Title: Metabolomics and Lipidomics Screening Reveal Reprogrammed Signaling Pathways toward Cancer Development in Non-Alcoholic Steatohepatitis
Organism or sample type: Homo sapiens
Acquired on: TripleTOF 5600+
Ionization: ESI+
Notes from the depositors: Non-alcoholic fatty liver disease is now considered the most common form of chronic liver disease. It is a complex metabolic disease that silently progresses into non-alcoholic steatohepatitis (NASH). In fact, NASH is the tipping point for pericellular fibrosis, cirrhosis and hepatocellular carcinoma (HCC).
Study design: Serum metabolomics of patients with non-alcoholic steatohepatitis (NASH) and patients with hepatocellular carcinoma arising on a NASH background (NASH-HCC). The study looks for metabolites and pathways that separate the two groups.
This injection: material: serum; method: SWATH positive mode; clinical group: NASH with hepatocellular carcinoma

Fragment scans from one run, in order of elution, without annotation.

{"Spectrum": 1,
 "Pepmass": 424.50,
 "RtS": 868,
 "peak_list": [[105.068,1.00],[121.063,0.89],[409.161,0.68],[387.178,0.60],[388.182,0.42],[414.299,0.40],[267.121,0.39],[410.166,0.24],[147.064,0.22],[129.054,0.18],[122.067,0.16],[415.304,0.15],[106.072,0.14],[268.125,0.11],[389.186,0.11],[404.205,0.10],[69.032,0.10],[281.102,0.09]]}

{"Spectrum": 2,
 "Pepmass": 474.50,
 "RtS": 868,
 "peak_list": [[414.299,1.00],[415.303,0.39],[432.309,0.32],[472.302,0.28],[450.320,0.22],[433.311,0.17],[339.264,0.16],[456.330,0.13],[341.016,0.10],[416.304,0.09],[321.255,0.08],[451.323,0.08],[271.240,0.07],[445.118,0.06],[201.163,0.06],[463.265,0.06],[462.257,0.06],[161.130,0.06]]}

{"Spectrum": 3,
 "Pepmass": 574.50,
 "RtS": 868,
 "peak_list": [[464.280,1.00],[303.173,0.68],[558.418,0.63],[559.286,0.49],[561.318,0.47],[180.101,0.46],[383.331,0.43],[554.321,0.41],[425.138,0.41],[365.321,0.39],[541.398,0.39],[415.319,0.37],[468.260,0.37],[569.174,0.35],[562.283,0.35],[564.208,0.34],[565.393,0.34],[559.211,0.34]]}

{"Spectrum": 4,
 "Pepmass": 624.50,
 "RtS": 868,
 "peak_list": [[610.180,1.00],[383.331,0.98],[611.183,0.71],[399.324,0.71],[355.071,0.61],[612.197,0.52],[299.138,0.46],[613.396,0.38],[615.320,0.37],[577.522,0.31],[559.368,0.30],[601.285,0.29],[595.389,0.29],[339.293,0.29],[602.156,0.28],[401.343,0.27],[384.339,0.27],[356.079,0.26]]}

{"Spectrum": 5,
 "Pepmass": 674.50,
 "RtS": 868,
 "peak_list": [[651.351,1.00],[302.215,0.91],[652.349,0.46],[285.188,0.31],[663.271,0.27],[655.273,0.26],[653.343,0.22],[661.243,0.18],[303.216,0.16],[329.147,0.15],[657.246,0.15],[409.163,0.14],[664.287,0.12],[425.131,0.10],[659.354,0.10],[665.305,0.10],[656.286,0.10],[207.175,0.09]]}

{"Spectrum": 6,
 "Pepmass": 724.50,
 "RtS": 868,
 "peak_list": [[717.214,1.00],[409.159,0.93],[718.197,0.59],[425.131,0.47],[703.333,0.44],[719.207,0.40],[701.220,0.39],[715.238,0.31],[704.353,0.26],[410.158,0.25],[705.327,0.24],[716.217,0.22],[722.178,0.22],[604.135,0.22],[701.368,0.20],[513.121,0.20],[708.358,0.19],[720.284,0.19]]}

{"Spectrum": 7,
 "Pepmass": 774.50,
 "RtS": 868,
 "peak_list": [[409.161,1.00],[410.164,0.44],[387.180,0.36],[404.206,0.23],[388.182,0.12],[425.135,0.07],[411.166,0.07],[405.211,0.06],[267.122,0.04],[758.235,0.04],[120.079,0.03],[105.067,0.03],[389.189,0.02],[772.371,0.02],[136.075,0.02],[755.224,0.02],[758.455,0.02],[753.396,0.02]]}

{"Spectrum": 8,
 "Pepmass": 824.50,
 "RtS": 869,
 "peak_list": [[425.136,1.00],[426.142,0.52],[427.139,0.17],[428.141,0.03],[811.315,0.03],[120.081,0.02],[812.317,0.01]]}

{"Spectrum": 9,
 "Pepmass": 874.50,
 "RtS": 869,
 "peak_list": [[425.134,1.00],[416.215,0.78],[120.079,0.66],[409.160,0.55],[136.073,0.47],[702.331,0.40],[864.445,0.28],[86.095,0.28],[248.122,0.27],[288.153,0.24],[417.212,0.24],[556.266,0.22],[815.420,0.21],[410.170,0.20],[129.099,0.20],[869.503,0.20],[857.468,0.19],[854.417,0.19]]}

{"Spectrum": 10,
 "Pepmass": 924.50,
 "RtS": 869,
 "peak_list": [[416.208,1.00],[120.080,0.60],[702.332,0.59],[136.075,0.42],[288.153,0.36],[921.888,0.33],[398.196,0.31],[922.117,0.29],[425.136,0.29],[911.301,0.28],[917.048,0.26],[908.197,0.25],[556.274,0.25],[248.125,0.24],[906.491,0.23],[919.878,0.23],[913.159,0.23],[907.846,0.21]]}

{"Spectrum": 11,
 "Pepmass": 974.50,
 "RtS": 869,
 "peak_list": [[416.214,1.00],[120.080,0.58],[702.346,0.47],[136.076,0.41],[288.156,0.38],[248.123,0.30],[398.198,0.30],[556.273,0.29],[815.421,0.28],[147.077,0.27],[968.726,0.26],[574.282,0.25],[417.220,0.25],[971.845,0.24],[270.145,0.23],[971.021,0.22],[972.034,0.21],[966.368,0.21]]}

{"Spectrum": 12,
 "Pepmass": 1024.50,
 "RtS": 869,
 "peak_list": [[416.214,1.00],[702.338,0.52],[288.153,0.42],[120.080,0.30],[248.124,0.28],[684.328,0.26],[136.075,0.25],[1020.538,0.25],[417.214,0.24],[147.076,0.21],[556.270,0.21],[1020.321,0.19],[703.339,0.19],[574.276,0.18],[1015.569,0.18],[1022.142,0.18],[398.204,0.18],[1022.576,0.17]]}

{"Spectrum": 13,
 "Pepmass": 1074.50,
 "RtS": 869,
 "peak_list": [[416.215,1.00],[702.343,0.50],[288.157,0.48],[248.125,0.32],[120.080,0.24],[417.221,0.22],[398.197,0.21],[556.270,0.20],[574.282,0.19],[147.076,0.18],[645.317,0.18],[136.075,0.17],[703.339,0.16],[270.142,0.16],[816.417,0.15]]}

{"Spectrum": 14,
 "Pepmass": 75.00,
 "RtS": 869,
 "peak_list": [[59.050,1.00],[53.001,0.17],[61.037,0.13],[60.079,0.10],[58.066,0.08],[70.066,0.08],[51.026,0.06],[69.036,0.05],[58.029,0.04],[53.038,0.04],[55.053,0.04],[73.000,0.04],[72.084,0.04],[56.050,0.03],[67.052,0.02],[60.050,0.02],[63.024,0.01],[50.016,0.01]]}

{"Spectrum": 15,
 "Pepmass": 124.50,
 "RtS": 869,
 "peak_list": [[118.087,1.00],[59.050,0.84],[58.066,0.80],[73.065,0.45],[65.041,0.34],[77.039,0.30],[91.054,0.28],[121.033,0.25],[119.087,0.25],[93.065,0.22],[78.040,0.22],[122.097,0.21],[59.072,0.21],[67.053,0.19],[105.069,0.19],[115.053,0.19],[72.081,0.18],[55.056,0.18]]}

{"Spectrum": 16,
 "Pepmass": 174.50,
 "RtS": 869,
 "peak_list": [[158.152,1.00],[158.092,0.58],[135.105,0.51],[149.021,0.34],[117.064,0.31],[162.111,0.29],[79.053,0.29],[115.053,0.22],[159.075,0.21],[171.146,0.21],[84.958,0.20],[73.063,0.19],[107.084,0.19],[133.101,0.18],[146.075,0.18],[91.052,0.17],[155.093,0.17],[105.068,0.17]]}

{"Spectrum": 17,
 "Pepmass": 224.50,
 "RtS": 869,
 "peak_list": [[195.136,1.00],[135.078,0.64],[149.022,0.54],[205.157,0.48],[159.060,0.28],[95.083,0.23],[189.100,0.21],[175.147,0.19],[138.068,0.19],[220.180,0.19],[196.141,0.19],[191.141,0.18],[193.158,0.17],[194.157,0.16],[145.098,0.15],[91.053,0.14],[203.129,0.14],[77.039,0.14]]}

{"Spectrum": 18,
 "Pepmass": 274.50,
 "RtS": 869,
 "peak_list": [[149.023,1.00],[237.149,0.29],[193.122,0.13],[150.026,0.11],[195.139,0.08],[205.087,0.06],[271.238,0.06],[253.142,0.05],[121.064,0.05],[95.087,0.05],[256.300,0.05],[93.070,0.05],[261.223,0.05],[201.047,0.04],[238.156,0.04],[57.070,0.04],[81.070,0.04],[254.249,0.04]]}

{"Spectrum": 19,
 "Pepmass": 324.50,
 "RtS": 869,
 "peak_list": [[279.232,1.00],[280.238,0.21],[297.244,0.16],[113.061,0.15],[314.343,0.10],[147.117,0.08],[261.223,0.07],[81.071,0.07],[95.085,0.06],[318.301,0.06],[123.116,0.05],[285.191,0.05],[165.164,0.05],[319.294,0.05],[121.101,0.05],[133.101,0.05],[320.296,0.04],[189.162,0.04]]}

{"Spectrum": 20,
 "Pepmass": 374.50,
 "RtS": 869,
 "peak_list": [[105.070,1.00],[106.073,0.16],[121.065,0.12],[353.211,0.04],[119.049,0.03],[129.055,0.03],[113.060,0.03],[267.124,0.02],[149.024,0.02],[147.066,0.02],[93.070,0.02],[369.175,0.02],[69.033,0.02],[356.297,0.02],[122.068,0.01],[354.220,0.01],[281.104,0.01],[111.045,0.01]]}

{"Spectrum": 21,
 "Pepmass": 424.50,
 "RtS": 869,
 "peak_list": [[105.068,1.00],[121.063,0.96],[409.161,0.60],[387.177,0.57],[388.181,0.55],[267.122,0.36],[122.067,0.28],[414.298,0.25],[147.064,0.21],[410.166,0.21],[129.053,0.17],[106.072,0.13],[69.032,0.11],[389.185,0.11],[404.206,0.10],[268.124,0.09],[415.302,0.09],[281.100,0.08]]}

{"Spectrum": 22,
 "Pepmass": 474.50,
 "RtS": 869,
 "peak_list": [[414.301,1.00],[415.304,0.42],[472.301,0.39],[432.311,0.39],[450.318,0.32],[462.263,0.18],[456.329,0.17],[339.268,0.16],[433.314,0.12],[429.091,0.12],[341.019,0.11],[445.121,0.11],[451.323,0.10],[321.260,0.10],[463.255,0.09],[271.239,0.09],[416.310,0.08],[464.276,0.08]]}

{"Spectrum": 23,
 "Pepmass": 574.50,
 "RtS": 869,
 "peak_list": [[303.170,1.00],[569.181,0.96],[559.371,0.82],[561.314,0.72],[559.292,0.70],[464.285,0.70],[462.274,0.69],[559.211,0.67],[553.245,0.62],[180.101,0.61],[571.262,0.59],[557.291,0.56],[565.286,0.54],[558.426,0.53],[301.149,0.48],[572.386,0.47],[446.169,0.45],[468.249,0.43]]}

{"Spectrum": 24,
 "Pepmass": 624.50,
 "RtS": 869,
 "peak_list": [[610.178,1.00],[383.331,0.80],[399.321,0.57],[355.067,0.57],[613.391,0.52],[611.189,0.42],[612.181,0.35],[384.330,0.29],[595.376,0.27],[365.319,0.27],[607.345,0.26],[459.343,0.26],[615.309,0.26],[613.177,0.24],[299.139,0.24],[401.338,0.23],[356.069,0.22],[559.362,0.21]]}

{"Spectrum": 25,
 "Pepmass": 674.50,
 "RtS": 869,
 "peak_list": [[651.350,1.00],[302.213,0.99],[425.133,0.48],[285.187,0.44],[409.160,0.34],[652.349,0.32],[663.254,0.27],[303.221,0.26],[329.148,0.21],[429.088,0.19],[661.245,0.16],[655.275,0.14],[429.293,0.12],[653.352,0.12],[669.237,0.11],[653.298,0.11],[647.232,0.11],[286.190,0.11]]}

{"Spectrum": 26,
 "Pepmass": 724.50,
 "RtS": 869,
 "peak_list": [[717.216,1.00],[409.158,0.70],[425.134,0.46],[718.219,0.44],[703.325,0.43],[701.228,0.35],[719.219,0.30],[702.331,0.28],[705.338,0.23],[703.211,0.22],[716.221,0.21],[495.116,0.19],[410.165,0.18],[513.132,0.18],[704.344,0.17],[604.137,0.17],[702.229,0.16],[720.311,0.15]]}

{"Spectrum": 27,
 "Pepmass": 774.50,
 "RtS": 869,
 "peak_list": [[409.160,1.00],[410.163,0.30],[387.178,0.23],[404.204,0.17],[388.186,0.06],[411.165,0.06],[425.134,0.04],[120.080,0.04],[405.212,0.03],[416.215,0.03],[759.229,0.03],[758.240,0.03],[766.438,0.03],[760.113,0.02],[770.469,0.02],[760.216,0.02],[426.140,0.02],[772.444,0.02]]}

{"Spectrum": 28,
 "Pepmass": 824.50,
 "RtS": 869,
 "peak_list": [[425.132,1.00],[426.137,0.40],[427.136,0.15],[428.134,0.04],[811.306,0.03],[120.079,0.02],[416.210,0.02],[136.074,0.01],[812.310,0.01],[813.304,0.01]]}

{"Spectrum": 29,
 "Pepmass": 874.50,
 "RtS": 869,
 "peak_list": [[416.211,1.00],[120.079,0.80],[425.135,0.73],[409.159,0.58],[136.074,0.54],[702.337,0.52],[248.123,0.38],[797.403,0.38],[853.420,0.36],[86.096,0.35],[854.409,0.31],[398.198,0.30],[159.089,0.28],[871.399,0.27],[147.075,0.25],[871.936,0.25],[868.487,0.24],[417.219,0.24]]}

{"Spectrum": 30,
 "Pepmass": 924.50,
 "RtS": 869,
 "peak_list": [[416.213,1.00],[120.080,0.88],[136.074,0.65],[702.331,0.64],[248.123,0.48],[398.198,0.41],[417.210,0.34],[288.151,0.34],[556.273,0.32],[922.100,0.32],[86.095,0.32],[907.978,0.32],[129.101,0.30],[917.670,0.29],[912.192,0.29],[919.917,0.29],[920.468,0.27],[684.337,0.26]]}
